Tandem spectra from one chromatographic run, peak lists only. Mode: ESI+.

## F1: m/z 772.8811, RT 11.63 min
peaks = {117.0947: 63, 175.1357: 39, 233.1782: 34, 389.2525: 33, 395.2534: 39, 419.2634: 27, 424.2735: 43, 438.2874: 37, 447.2974: 30, 453.2964: 48, 453.7978: 27, 467.3110: 42, 477.3046: 29, 482.3163: 32, 496.3286: 31, 505.3331: 27, 511.3376: 40, 621.4170: 33, 651.4305: 28, 679.4579: 35, 709.4724: 37, 725.4979: 80, 725.8344: 100, 726.1641: 72, 737.5029: 42, 767.5102: 31, 769.5242: 45, 769.8599: 38}

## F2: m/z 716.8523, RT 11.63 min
peaks = {115.0791: 20, 117.0955: 39, 157.1269: 21, 175.1369: 38, 186.1286: 18, 233.1778: 24, 371.2406: 16, 380.2487: 30, 389.2542: 32, 409.2695: 47, 438.2924: 47, 438.7935: 27, 447.2949: 48, 467.3121: 51, 467.8135: 22, 496.3311: 34, 496.8321: 19, 505.3356: 37, 525.3529: 30, 525.8542: 15, 554.3748: 22, 563.3779: 34, 621.4205: 35, 679.4589: 30, 714.4768: 66, 714.7284: 100, 714.9780: 82, 715.2313: 65}

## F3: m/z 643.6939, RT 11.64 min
peaks = {380.2442: 30, 388.2430: 35, 389.2553: 29, 396.2480: 39, 403.2554: 32, 417.2666: 30, 424.2812: 29, 431.2759: 39, 438.2918: 41, 460.3028: 32, 461.2995: 28, 489.3243: 32, 490.3126: 30, 504.8321: 28, 518.3442: 35, 525.3498: 39, 533.3488: 29, 540.8556: 39, 541.3541: 31, 554.3715: 33, 555.3705: 29, 563.3736: 40, 598.3970: 28, 640.4103: 85, 640.9103: 100, 641.4235: 58, 641.6769: 80, 641.9324: 48}

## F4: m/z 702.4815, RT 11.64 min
peaks = {117.0948: 67, 157.1248: 38, 175.1358: 39, 226.9529: 91, 233.1771: 35, 380.2497: 44, 389.2533: 41, 409.2687: 62, 409.7687: 34, 438.2892: 76, 438.7929: 38, 447.2919: 68, 467.3097: 58, 505.3387: 68, 525.3502: 41, 554.3721: 46, 563.3716: 54, 577.3734: 35, 612.4213: 35, 621.4152: 47, 679.4605: 57, 698.9601: 44, 699.4605: 59, 699.9637: 54, 700.2236: 100, 700.4684: 74, 700.7211: 79, 702.4874: 45}

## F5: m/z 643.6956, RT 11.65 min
peaks = {117.0951: 47, 133.0906: 35, 389.2506: 37, 395.2509: 33, 402.2604: 33, 409.2671: 44, 438.2861: 50, 447.2973: 35, 453.2978: 34, 454.2862: 32, 460.3028: 49, 461.3029: 39, 467.3093: 38, 489.3234: 31, 496.3324: 50, 496.8351: 32, 511.3338: 34, 519.3414: 31, 525.3536: 37, 555.3688: 31, 591.3925: 35, 599.3881: 34, 607.3990: 32, 640.4106: 50, 640.9136: 73, 641.4211: 100, 641.6775: 52, 641.9253: 36}

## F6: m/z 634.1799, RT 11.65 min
peaks = {90.9814: 4, 108.0901: 2, 117.0941: 3, 158.9671: 8, 226.9552: 20, 233.1813: 2, 388.2467: 4, 395.2458: 3, 417.2708: 4, 446.2860: 3, 447.2899: 3, 453.2996: 4, 467.3108: 4, 504.3284: 3, 511.3345: 3, 511.8338: 3, 518.3439: 3, 525.3564: 2, 540.3594: 3, 554.3722: 2, 606.4058: 3, 623.4005: 3, 630.6804: 7, 630.9241: 8, 631.1783: 3, 631.4108: 8, 632.3975: 4, 634.1765: 100}

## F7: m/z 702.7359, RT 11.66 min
peaks = {115.0803: 44, 117.0962: 44, 133.0899: 37, 175.1367: 52, 226.9546: 90, 380.2482: 42, 409.2698: 57, 424.2716: 30, 438.2926: 49, 438.7894: 32, 447.2939: 42, 467.3131: 56, 475.3077: 27, 496.3359: 42, 505.3341: 58, 511.3327: 34, 525.3538: 35, 554.3762: 36, 563.3759: 43, 621.4180: 50, 627.4197: 27, 679.4534: 38, 699.4662: 37, 699.9656: 58, 700.2158: 64, 700.4713: 64, 700.7262: 33, 702.7312: 100}

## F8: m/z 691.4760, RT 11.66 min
peaks = {117.0953: 20, 133.0891: 14, 157.1261: 13, 175.1375: 12, 226.9605: 11, 403.2490: 13, 410.2547: 10, 417.2677: 11, 432.2732: 11, 446.2871: 13, 447.2852: 13, 496.3338: 12, 497.3225: 10, 504.3264: 11, 525.3519: 16, 533.3502: 12, 541.3535: 11, 562.3707: 10, 577.3750: 14, 584.8854: 12, 656.4422: 10, 688.4650: 11, 688.9625: 62, 689.2150: 82, 689.4592: 100, 689.7140: 36, 689.9611: 17, 691.4665: 18}

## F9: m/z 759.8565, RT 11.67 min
peaks = {99.0840: 4, 117.0952: 7, 157.1233: 3, 175.1371: 5, 186.1302: 4, 389.2515: 3, 402.2585: 4, 409.2674: 4, 431.2813: 5, 433.2793: 3, 438.2906: 6, 447.2940: 7, 460.3030: 6, 467.3114: 7, 489.3227: 4, 489.8228: 4, 491.3222: 4, 496.3336: 3, 525.3563: 5, 547.3641: 4, 679.4584: 4, 723.4886: 3, 737.5081: 4, 740.1775: 17, 740.5092: 20, 740.8438: 15, 741.1806: 5, 759.8577: 100}

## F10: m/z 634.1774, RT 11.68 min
peaks = {90.9803: 4, 133.0889: 4, 158.9680: 9, 226.9553: 18, 313.2011: 2, 389.2484: 3, 409.2711: 4, 410.2577: 3, 424.2737: 2, 431.2773: 2, 433.2781: 2, 438.2902: 4, 460.3092: 4, 467.3078: 2, 475.3078: 3, 511.3322: 2, 511.8345: 2, 519.3329: 4, 525.3564: 3, 526.3464: 4, 533.3478: 3, 540.3552: 2, 621.4117: 3, 630.6688: 2, 631.1766: 2, 631.4067: 9, 632.4035: 4, 634.1779: 100}

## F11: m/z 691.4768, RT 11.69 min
peaks = {99.0843: 24, 117.0950: 34, 175.1356: 26, 410.7601: 24, 424.2752: 20, 431.2860: 20, 438.2866: 19, 438.7914: 21, 439.2811: 22, 447.2927: 21, 461.2974: 18, 482.3141: 20, 489.3178: 20, 497.3228: 19, 505.3274: 18, 519.3235: 20, 533.3505: 23, 540.3566: 20, 554.3743: 24, 563.3646: 24, 577.3793: 18, 606.3961: 18, 678.9758: 18, 688.9622: 96, 689.2098: 100, 689.4561: 99, 689.7168: 53, 689.9627: 30}

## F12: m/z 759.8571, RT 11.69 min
peaks = {99.0847: 4, 117.0945: 6, 175.1366: 4, 389.2524: 4, 402.2612: 5, 409.2710: 6, 431.2825: 6, 433.2778: 4, 438.2884: 5, 438.7914: 3, 447.2937: 5, 460.3026: 5, 460.8042: 3, 467.3131: 6, 489.3225: 6, 491.3175: 3, 496.3296: 6, 518.3442: 4, 518.8472: 3, 525.3509: 3, 547.3652: 5, 665.4478: 4, 679.4625: 5, 737.5087: 5, 740.1747: 6, 740.5094: 10, 740.8458: 6, 759.8567: 100}

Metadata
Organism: Mus musculus
MS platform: impact
Preparation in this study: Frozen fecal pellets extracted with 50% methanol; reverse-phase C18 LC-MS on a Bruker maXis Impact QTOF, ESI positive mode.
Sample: extract: 50% methanol; infection phase: post; latitude and longitude as deposited: 32.84 N, 117.26 W; health: Chagas disease (infected); time: day 21 post-infection; treatment: Trypanosoma cruzi infection (CL+Luc); material: feces; method: LC-MS C18 positive ESI, maXis Impact
Keywords: Chagas, fecal, Trypanosoma cruzi
